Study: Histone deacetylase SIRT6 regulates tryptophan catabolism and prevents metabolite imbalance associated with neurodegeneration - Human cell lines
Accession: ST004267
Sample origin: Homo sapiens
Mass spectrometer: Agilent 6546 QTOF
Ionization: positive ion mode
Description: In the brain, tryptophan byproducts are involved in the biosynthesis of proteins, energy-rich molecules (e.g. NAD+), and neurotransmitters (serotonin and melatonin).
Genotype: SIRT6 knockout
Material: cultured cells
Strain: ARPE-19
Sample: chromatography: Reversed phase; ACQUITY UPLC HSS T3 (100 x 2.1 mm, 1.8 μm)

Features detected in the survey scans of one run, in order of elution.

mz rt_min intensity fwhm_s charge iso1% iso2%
353.090 8.59 5.3e4 5 - - -
655.200 8.59 4.2e4 5 - - -
281.135 8.59 1.7e4 8 - - -
399.026 8.61 7.6e4 5 1 22 -
260.089 8.61 6.9e4 5 - - -
220.096 8.61 3.5e4 5 - - -
311.145 8.61 3.2e4 6 - - -
352.132 8.61 2.9e4 5 - - -
393.019 8.61 2.8e4 6 - - -
430.200 8.61 2.7e4 6 - - -
319.072 8.61 2.1e4 5 - - -
246.021 8.61 1.9e4 6 - - -
789.077 8.61 1.6e4 15 - - -
224.125 8.64 3.3e4 9 - - -
241.104 8.64 3.2e4 9 - - -
661.234 8.66 9.1e4 5 1 35 -
751.134 8.66 2.0e4 5 - - -
357.087 8.68 1.1e5 5 - - -
397.079 8.68 1.0e5 8 1 20 -
160.042 8.68 7.4e4 6 - - -
749.188 8.68 5.5e4 5 1 34 -
210.112 8.68 3.8e4 5 - - -
913.022 8.68 3.0e4 6 1 38 -
419.061 8.68 2.8e4 6 - - -
771.169 8.68 2.6e4 5 - - -
216.548 8.68 2.0e4 6 - - -
457.014 8.68 1.7e4 5 - - -
258.110 8.68 1.6e4 14 - - -
384.235 8.70 8.0e4 5 - - -
362.253 8.70 4.2e4 6 - - -
118.094 8.70 3.1e4 100 - - -
164.143 8.70 1.8e4 9 - - -
269.136 8.70 1.8e4 16 - - -
255.120 8.72 2.4e4 6 - - -
247.107 8.74 5.1e4 5 - - -
253.104 8.74 2.3e4 5 - - -
274.201 8.76 1.4e5 5 - - -
193.083 8.76 4.8e4 8 - - -
267.156 8.76 2.9e4 6 - - -
171.101 8.76 2.4e4 13 - - -
